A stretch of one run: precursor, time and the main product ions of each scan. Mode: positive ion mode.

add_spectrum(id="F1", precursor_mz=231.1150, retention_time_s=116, MZ=[84.960,91.053,116.055,117.057,118.066,119.946,128.063,129.071,130.066,131.077,141.070,143.073,144.076,154.063,156.081,157.090,158.097,158.926,159.096,167.072,168.081,170.082], int=[146,64,52,120,206,53,62,100,270,71,68,999,120,101,185,129,462,58,73,118,310,50])

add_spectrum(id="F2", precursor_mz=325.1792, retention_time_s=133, MZ=[70.066,84.961,98.975,101.061,107.061,109.073,120.082,145.086,189.106,207.112,208.116,213.039,225.125,233.039,307.156,325.177], int=[59,60,55,90,79,52,62,61,124,999,117,52,69,94,57,119])

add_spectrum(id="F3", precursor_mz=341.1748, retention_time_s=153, MZ=[70.065,83.051,86.095,91.054,101.058,123.055,124.037,130.066,136.079,139.092,145.084,147.081,148.066,148.991,149.070,159.092,161.071,177.105,178.098,187.088,188.092,191.039,205.097,206.109,209.093,239.107,241.120,341.170], int=[67,166,65,66,100,222,66,74,83,77,82,62,62,70,120,91,303,165,63,166,88,63,999,94,69,64,119,823])

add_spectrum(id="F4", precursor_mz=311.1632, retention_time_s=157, MZ=[56.962,83.049,87.047,110.047,111.056,111.090,112.039,113.044,116.069,139.042,148.105,149.069,150.092,152.140,165.039,175.086,176.073,180.064,193.098,193.143,194.099,195.151,211.107,211.143,212.111,248.093,251.145,311.160], int=[61,143,61,139,291,123,231,94,77,83,67,113,69,63,58,130,83,66,558,58,176,68,552,170,75,72,77,999])

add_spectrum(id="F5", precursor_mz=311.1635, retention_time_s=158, MZ=[81.044,82.067,83.051,84.083,101.060,106.040,111.055,111.091,112.040,123.053,137.068,139.038,149.070,168.114,175.087,176.061,176.090,184.013,185.132,193.098,194.098,209.129,211.108,211.144,212.108,214.938,293.147,311.160], int=[32,51,85,32,146,35,317,47,500,55,36,82,66,32,116,55,45,35,35,721,95,47,601,80,83,31,177,999])

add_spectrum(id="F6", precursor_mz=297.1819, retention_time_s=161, MZ=[80.050,83.049,93.058,93.070,94.065,99.045,101.060,107.052,110.070,111.058,118.067,120.081,128.064,134.097,136.075,146.059,150.091,176.937,178.083,180.103,181.106,184.005,184.084,188.071,189.114,204.097,211.031,297.180], int=[455,144,51,64,46,45,127,98,58,57,52,60,42,71,45,48,166,44,64,999,78,60,43,50,52,57,47,44])

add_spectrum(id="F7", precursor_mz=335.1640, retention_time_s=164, MZ=[72.081,86.095,101.061,110.071,121.069,123.043,129.071,129.106,132.075,135.056,141.066,151.038,153.067,159.095,161.062,178.063,189.059,194.072,202.019,202.094,213.090,221.139,229.069,230.079,235.109,236.112,289.147,291.178], int=[87,63,59,134,50,67,99,58,49,366,67,50,49,51,95,52,49,56,52,56,116,47,47,55,999,94,48,52])

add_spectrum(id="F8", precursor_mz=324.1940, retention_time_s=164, MZ=[83.048,84.081,101.061,118.066,120.080,123.058,124.063,126.055,129.100,146.089,148.078,151.085,161.072,161.108,163.087,164.074,176.112,177.046,189.106,191.082,192.029,196.095,207.115,208.116,219.088,225.123,226.118,241.107], int=[173,232,107,104,317,122,117,728,138,181,123,238,110,365,107,182,126,120,176,107,125,171,723,117,120,999,108,117])

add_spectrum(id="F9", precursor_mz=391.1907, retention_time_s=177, MZ=[70.064,120.083,122.061,131.006,133.074,134.078,137.030,145.074,168.928,173.070,213.090,214.078,219.021,219.085,226.128,227.119,245.132,246.122,252.075,255.114,264.090,273.123,274.127,291.131,292.134,294.026,344.142,391.185], int=[36,121,55,39,41,36,39,66,37,61,52,52,46,39,49,39,68,41,36,52,39,999,170,149,50,35,40,548])

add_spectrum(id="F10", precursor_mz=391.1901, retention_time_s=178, MZ=[58.961,70.066,84.081,86.096,110.066,120.081,129.107,136.078,145.075,158.086,163.042,173.070,174.074,201.062,204.098,209.086,219.157,224.965,229.068,245.126,246.137,273.123,274.129,291.138,292.140,371.151,389.197,391.186], int=[50,106,84,64,64,75,93,81,55,47,67,118,77,57,83,59,52,46,53,114,59,999,105,63,71,46,52,650])

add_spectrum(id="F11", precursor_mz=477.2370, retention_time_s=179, MZ=[72.083,84.081,120.080,121.065,130.064,131.051,133.063,137.026,137.054,171.076,175.078,185.104,203.100,213.049,217.121,226.150,233.044,243.134,314.134,343.195,348.058,350.146,352.148,358.129,430.192,461.302,475.175,477.231], int=[94,168,73,47,59,48,65,47,51,55,51,50,47,54,52,78,81,78,48,52,48,47,80,51,69,123,73,999])

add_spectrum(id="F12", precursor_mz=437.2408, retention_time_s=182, MZ=[84.082,103.054,118.064,120.082,123.047,130.062,152.070,159.086,165.053,173.095,180.100,184.104,200.114,227.062,231.071,277.112,290.136,294.186,297.110,320.147,325.071,328.123,340.221,387.102,421.174,434.174,435.255,437.239], int=[93,57,59,102,56,49,50,67,63,54,57,75,57,51,85,53,74,49,55,68,49,57,59,51,72,60,59,999])

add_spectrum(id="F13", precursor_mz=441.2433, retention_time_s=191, MZ=[84.081,86.096,110.071,116.068,120.082,123.040,129.102,153.052,159.090,163.081,165.089,176.111,180.084,201.123,225.125,231.137,237.127,238.094,242.118,243.125,244.126,245.138,253.125,266.156,316.154,317.160,368.100,373.054], int=[82,88,100,63,94,62,68,44,81,53,53,60,53,49,62,48,46,51,54,286,47,56,56,44,999,209,47,55])

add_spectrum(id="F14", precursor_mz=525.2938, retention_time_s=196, MZ=[86.098,107.048,130.086,136.073,138.064,166.087,215.130,228.106,229.160,252.110,264.074,303.173,310.171,312.206,313.083,313.115,346.138,363.174,373.137,374.998,381.157,382.130,450.112,522.206,522.266,523.162,523.212,525.289], int=[55,61,87,54,62,65,98,70,66,62,70,68,64,63,55,70,63,77,67,62,69,60,57,78,55,109,112,999])

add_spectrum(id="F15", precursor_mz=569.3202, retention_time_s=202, MZ=[126.054,129.100,130.089,181.052,188.069,206.117,227.177,231.095,256.065,273.063,291.061,298.113,326.171,331.161,338.108,433.160,469.082,492.239,552.166,553.200,566.205,566.280,567.144,567.252,567.298,569.316], int=[54,64,38,46,36,76,42,40,55,51,54,39,46,44,59,51,43,38,48,54,103,38,44,61,40,999])

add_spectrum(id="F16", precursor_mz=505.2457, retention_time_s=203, MZ=[62.030,84.081,86.097,107.049,159.091,162.099,181.092,215.084,221.120,222.088,241.136,244.094,245.121,256.103,273.076,274.129,277.157,285.181,301.098,304.103,318.086,319.067,321.097,347.121,360.152,379.133,459.164,505.241], int=[43,71,48,65,78,45,46,46,42,48,40,44,41,45,52,43,48,43,61,41,41,78,63,103,46,43,42,999])

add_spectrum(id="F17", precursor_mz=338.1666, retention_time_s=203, MZ=[83.087,86.098,116.070,122.097,128.055,136.076,143.118,151.039,181.041,188.071,207.114,208.091,218.087,236.081,244.102,270.114,275.134,291.131,292.102,295.163,303.117,304.184,322.177,336.216,338.164], int=[833,552,833,683,500,614,683,508,675,806,657,605,789,806,639,683,517,596,859,710,579,999,622,614,876])

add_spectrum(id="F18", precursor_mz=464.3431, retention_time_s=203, MZ=[72.082,120.085,121.067,123.046,128.071,130.081,131.052,136.075,137.060,147.084,161.106,175.110,189.125,203.112,213.097,215.106,219.080,252.065,269.115,283.060,287.114,297.074,339.177,399.215,446.327,447.330,448.327,462.180], int=[58,75,66,60,217,69,60,91,100,84,57,75,70,58,69,59,57,56,87,59,59,60,55,56,999,355,105,69])

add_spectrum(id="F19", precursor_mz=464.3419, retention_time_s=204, MZ=[120.083,128.071,130.087,136.078,138.061,145.101,156.101,159.120,161.093,165.054,168.096,180.098,186.097,187.116,194.116,228.079,267.139,282.085,283.148,287.137,324.024,337.049,346.163,377.142,444.309,446.324,447.336,448.336], int=[96,331,51,47,51,60,50,101,55,55,48,57,63,48,83,58,47,50,47,80,68,51,53,55,85,999,214,53])

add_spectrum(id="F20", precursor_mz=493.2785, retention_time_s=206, MZ=[70.065,84.083,102.057,104.055,120.082,126.091,129.101,136.079,143.086,150.094,180.099,189.135,229.159,234.076,239.179,249.088,271.102,302.116,346.185,368.254,369.261,395.271,396.283,414.244,475.263,476.266,477.255,491.230], int=[74,73,67,65,66,82,168,88,95,98,65,77,113,66,71,90,78,72,84,166,124,87,74,166,999,264,155,77])

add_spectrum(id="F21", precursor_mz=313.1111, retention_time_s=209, MZ=[107.049,118.065,121.030,144.081,145.064,146.060,147.042,173.059,181.065,183.082,197.093,207.080,211.076,212.081,213.080,219.086,221.095,223.079,225.090,231.079,237.091,247.073,248.080,249.089,252.071,253.089,267.100,277.084], int=[668,181,174,142,161,236,95,155,117,100,107,109,999,160,103,92,200,124,187,221,116,695,93,219,100,253,182,347])

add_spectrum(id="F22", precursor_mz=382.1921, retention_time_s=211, MZ=[84.080,120.081,180.103,183.117,189.071,198.044,205.127,238.105,247.071,256.129,273.042,280.112,281.153,286.118,323.973,332.170,336.211,343.115,357.134,380.152,380.184,382.190], int=[142,237,135,100,88,83,90,86,92,95,88,109,98,108,86,113,83,85,112,112,188,999])

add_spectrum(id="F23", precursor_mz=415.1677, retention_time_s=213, MZ=[84.081,86.098,110.068,139.088,153.022,171.033,189.045,209.050,223.098,227.060,228.066,245.070,246.073,263.081,264.084], int=[32,32,36,32,65,38,77,338,30,703,70,999,110,441,73])

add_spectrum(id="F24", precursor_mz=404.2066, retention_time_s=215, MZ=[86.095,109.065,126.090,130.064,150.093,153.053,162.092,166.086,179.080,180.102,189.052,199.022,221.087,225.159,231.124,250.087,275.096,279.136,293.086,305.156,306.134,308.074,319.169,321.160,352.097,401.691,402.193,404.201], int=[82,42,37,37,40,32,34,34,50,42,35,40,42,34,32,34,35,32,39,35,32,35,33,32,33,46,53,999])

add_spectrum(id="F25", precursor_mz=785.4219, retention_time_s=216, MZ=[86.098,111.046,133.088,264.131,311.142,406.197,452.091,459.217,577.725,608.266,700.863,707.291,719.305,765.364,785.415], int=[37,47,29,30,31,23,30,26,21,24,21,22,21,23,999])

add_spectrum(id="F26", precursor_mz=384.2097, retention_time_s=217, MZ=[86.096,96.079,112.086,125.021,126.127,133.088,147.046,166.087,168.101,180.105,181.090,200.127,212.049,227.109,239.114,241.097,242.073,265.081,267.104,273.106,285.116,329.152,364.153,381.707,382.117,382.185,384.206], int=[97,87,97,108,155,110,83,92,100,131,100,79,83,97,93,113,81,129,92,82,89,96,98,93,100,174,999])

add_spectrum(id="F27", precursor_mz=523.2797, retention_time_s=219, MZ=[70.065,112.076,120.081,180.102,187.070,201.099,281.041,293.180,305.184,330.133,348.170,400.168,403.181,414.163,457.232,478.455,484.217,490.906,502.201,503.148,504.167,504.262,520.101,520.194,520.262,520.761,521.227,523.274], int=[40,36,34,61,31,35,31,33,48,32,35,36,32,32,32,32,36,32,52,33,34,50,31,91,119,140,63,999])

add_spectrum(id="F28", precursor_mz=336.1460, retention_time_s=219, MZ=[83.086,118.067,122.059,124.076,126.092,133.063,136.076,137.076,138.090,139.039,142.998,146.096,151.039,164.071,165.074,173.073,179.073,180.096,182.080,199.079,202.122,289.153,304.174], int=[34,32,83,142,76,47,743,52,63,33,37,32,31,999,87,31,69,55,108,40,60,70,78])

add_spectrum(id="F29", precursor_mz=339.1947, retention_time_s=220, MZ=[122.060,124.078,126.089,136.076,137.079,152.073,164.071,165.075,182.081,304.175,337.159], int=[66,71,53,752,57,31,999,94,144,33,32])

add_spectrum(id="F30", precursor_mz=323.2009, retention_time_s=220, MZ=[67.054,81.032,91.056,95.085,96.081,103.054,108.082,109.084,110.094,120.081,121.089,124.076,126.090,138.090,139.074,139.093,150.091,156.106,162.091,166.085,167.095,168.102,180.102,181.085,181.105,200.140,245.168], int=[53,44,31,99,49,31,999,138,48,141,89,98,62,101,33,44,61,73,84,82,39,127,751,47,82,31,168])

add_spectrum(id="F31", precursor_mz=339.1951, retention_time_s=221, MZ=[105.071,114.091,122.060,126.092,136.076,137.079,164.070,165.073,182.082], int=[31,52,41,48,733,83,999,131,67])

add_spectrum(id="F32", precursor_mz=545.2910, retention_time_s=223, MZ=[173.071,180.102,204.066,215.144,217.096,229.112,256.128,305.192,346.186,369.156,393.198,401.110,401.200,406.157,418.198,433.194,439.160,492.673,506.139,509.175,510.130,524.307,525.137,542.270,543.199,543.284,543.342,545.286], int=[44,132,29,36,31,31,63,67,30,34,43,34,69,32,30,33,38,33,32,36,34,33,41,139,39,103,34,999])

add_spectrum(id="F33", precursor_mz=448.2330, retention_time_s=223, MZ=[86.098,120.080,138.093,168.102,169.052,175.120,180.104,217.138,281.099,302.147,309.132,341.162,343.135,344.141,361.144,362.143,365.148,379.152,380.156,383.214,397.170,405.190,416.843,418.085,445.239,446.134,446.234,448.227], int=[89,105,82,120,72,68,103,78,76,120,85,72,111,106,187,107,69,335,115,67,89,269,80,67,103,100,72,999])

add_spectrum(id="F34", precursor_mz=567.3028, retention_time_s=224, MZ=[87.043,89.061,177.112,180.102,261.127,275.171,305.186,306.192,331.176,349.186,361.169,364.152,365.075,415.128,434.169,507.264,519.148,523.104,536.295,552.233,564.290,564.790,565.116,565.165,565.219,565.296,565.372,567.298], int=[35,35,29,62,24,26,48,46,25,30,23,26,28,25,24,28,26,26,30,26,144,93,25,41,35,45,38,999])

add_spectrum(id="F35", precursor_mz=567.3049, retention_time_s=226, MZ=[133.063,133.087,165.100,173.081,180.102,182.075,229.155,245.080,274.119,305.189,337.185,418.675,436.825,437.238,450.113,456.145,498.174,548.243,549.260,564.079,564.189,564.282,565.139,565.194,565.237,565.287,565.326,567.300], int=[36,34,30,30,95,34,47,37,30,50,31,29,29,34,30,32,30,35,29,35,37,132,32,68,45,84,107,999])

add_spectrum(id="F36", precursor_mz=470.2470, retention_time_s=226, MZ=[110.071,116.074,126.090,137.097,145.100,156.076,180.102,205.099,260.091,270.789,294.169,296.160,325.117,327.141,345.182,346.184,347.170,378.139,379.153,430.935,451.324,467.146,467.225,468.169,468.223,468.246,468.313,470.246], int=[107,55,90,53,72,117,81,55,60,50,56,53,69,56,660,57,247,57,52,52,56,57,90,75,78,111,175,999])

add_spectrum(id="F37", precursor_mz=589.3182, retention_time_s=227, MZ=[89.061,131.069,133.087,180.104,199.182,217.104,282.090,293.184,359.180,387.669,391.174,393.214,445.773,481.268,508.181,510.117,558.034,564.191,586.047,586.240,586.300,586.802,587.192,587.225,587.302,587.393,587.733,589.313], int=[21,20,30,57,26,22,18,17,18,18,17,17,17,18,21,17,30,18,17,19,146,73,25,51,89,18,20,999])

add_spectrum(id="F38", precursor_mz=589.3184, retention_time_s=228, MZ=[89.060,132.087,136.075,177.051,180.102,194.117,199.100,215.142,243.127,287.151,303.163,305.182,371.182,378.158,385.125,395.171,462.217,478.198,488.326,535.189,568.185,573.261,586.253,586.295,586.807,587.235,587.318,589.311], int=[50,24,25,22,90,34,31,25,41,22,34,41,25,22,25,26,26,25,29,36,32,23,25,151,62,81,69,999])

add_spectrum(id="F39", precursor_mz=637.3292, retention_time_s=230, MZ=[343.165,344.173,345.177,346.181,468.245,469.256,470.261,512.240,513.242,637.321], int=[431,999,198,35,39,200,56,128,67,312])

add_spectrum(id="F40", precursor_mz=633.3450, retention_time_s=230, MZ=[177.111,180.105,343.166,344.173,345.175,468.250,469.257,470.260,512.238,630.269,630.314,631.284,631.346,633.337], int=[39,32,312,863,89,157,999,160,490,65,35,65,60,231])

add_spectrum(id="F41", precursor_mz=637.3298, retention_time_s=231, MZ=[343.166,344.173,345.177,469.256,470.261,512.240,513.242,637.324], int=[328,999,215,208,63,139,65,360])

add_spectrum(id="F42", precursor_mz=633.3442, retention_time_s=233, MZ=[89.059,133.084,153.081,177.120,180.098,303.141,344.175,391.158,437.225,469.259,470.263,512.244,576.676,609.256,613.252,616.302,618.284,619.285,622.361,625.278,630.128,630.233,630.333,630.831,631.194,631.248,631.325,633.339], int=[27,30,25,38,36,25,204,24,33,91,40,35,25,43,30,29,27,30,29,25,36,35,260,135,45,25,74,999])

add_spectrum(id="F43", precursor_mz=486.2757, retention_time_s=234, MZ=[83.085,121.063,126.090,138.093,168.064,173.080,178.098,180.101,182.091,196.104,248.095,289.117,304.113,328.166,343.175,345.146,349.136,359.197,360.198,361.186,362.191,484.279,486.269], int=[51,39,46,42,51,40,89,69,40,80,36,41,41,85,94,66,74,511,106,999,241,109,213])

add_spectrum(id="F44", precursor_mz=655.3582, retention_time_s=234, MZ=[89.061,133.085,204.091,293.189,311.080,323.189,327.174,346.184,349.040,380.205,390.098,430.672,496.080,559.195,567.202,568.740,635.285,636.178,637.204,638.175,651.842,652.283,652.342,652.842,653.262,653.339,653.387,655.351], int=[38,57,23,32,55,22,20,33,37,23,20,22,19,21,23,28,20,28,22,23,23,35,109,123,33,37,32,999])

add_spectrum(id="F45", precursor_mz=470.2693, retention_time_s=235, MZ=[83.061,83.086,110.072,111.075,124.077,126.092,152.071,156.077,157.077,166.086,178.086,180.104,271.143,272.156,285.160,286.165,343.169,344.173,345.181,346.185,347.195,468.310,470.266], int=[33,80,384,36,33,73,57,315,48,236,73,91,50,55,153,35,32,418,999,185,48,49,275])

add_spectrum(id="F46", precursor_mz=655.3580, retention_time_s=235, MZ=[89.061,133.088,177.112,180.104,205.039,263.139,311.087,327.204,347.159,481.263,518.073,531.145,560.166,582.235,583.752,592.388,636.289,637.210,642.314,647.324,652.336,652.690,652.849,653.264,653.300,653.351,653.410,655.350], int=[54,79,67,69,33,38,57,31,33,47,31,33,38,41,41,43,35,34,32,44,100,36,120,86,90,147,39,999])

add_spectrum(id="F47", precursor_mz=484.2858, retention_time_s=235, MZ=[83.086,110.071,121.064,123.077,126.093,138.095,150.055,165.054,166.086,168.066,175.151,178.097,180.101,196.110,239.083,269.101,271.108,332.169,343.173,345.144,349.140,358.191,359.198,360.200,361.190,375.128,438.295,484.282], int=[48,64,89,46,120,50,48,62,49,55,61,57,158,96,49,59,52,44,62,100,65,72,999,150,466,71,44,318])

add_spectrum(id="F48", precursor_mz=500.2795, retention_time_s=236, MZ=[110.072,120.082,126.091,180.103,206.150,218.082,218.117,230.117,234.076,257.124,291.089,302.162,309.115,313.158,315.131,323.081,337.180,343.164,344.175,345.146,357.179,358.120,361.094,367.062,374.186,375.189,376.190,406.220], int=[89,117,86,181,63,70,89,76,73,92,68,64,64,77,65,77,66,219,128,120,115,73,76,92,71,999,234,75])

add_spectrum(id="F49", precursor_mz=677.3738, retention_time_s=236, MZ=[89.058,116.069,133.086,166.051,180.104,229.048,272.063,311.089,316.125,449.669,459.220,463.196,489.220,522.156,539.119,540.187,581.719,608.168,622.024,638.205,666.861,674.240,674.359,674.854,675.204,675.284,675.864,677.364], int=[40,29,68,31,32,38,29,38,33,34,32,29,29,28,39,28,28,33,48,32,29,35,201,103,29,92,33,999])

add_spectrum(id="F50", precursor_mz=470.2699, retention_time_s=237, MZ=[83.086,126.092,166.086,180.101,272.153,285.161,303.169,344.172,345.181,346.185,470.265], int=[41,52,100,59,34,59,31,77,999,221,379])

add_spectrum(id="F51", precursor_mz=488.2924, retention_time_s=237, MZ=[110.072,128.072,168.102,178.097,179.099,180.103,184.108,196.108,197.111,474.359,488.286], int=[54,34,40,271,45,51,69,999,140,276,163])

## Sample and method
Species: Homo sapiens
Instrument: maXis
Preparation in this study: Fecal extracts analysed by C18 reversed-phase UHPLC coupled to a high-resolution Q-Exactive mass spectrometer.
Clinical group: Crohn's disease
Material: feces
Data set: IBD Severity Part 2 Human Samples
Tags: Human, IBD, Fecal, Serum
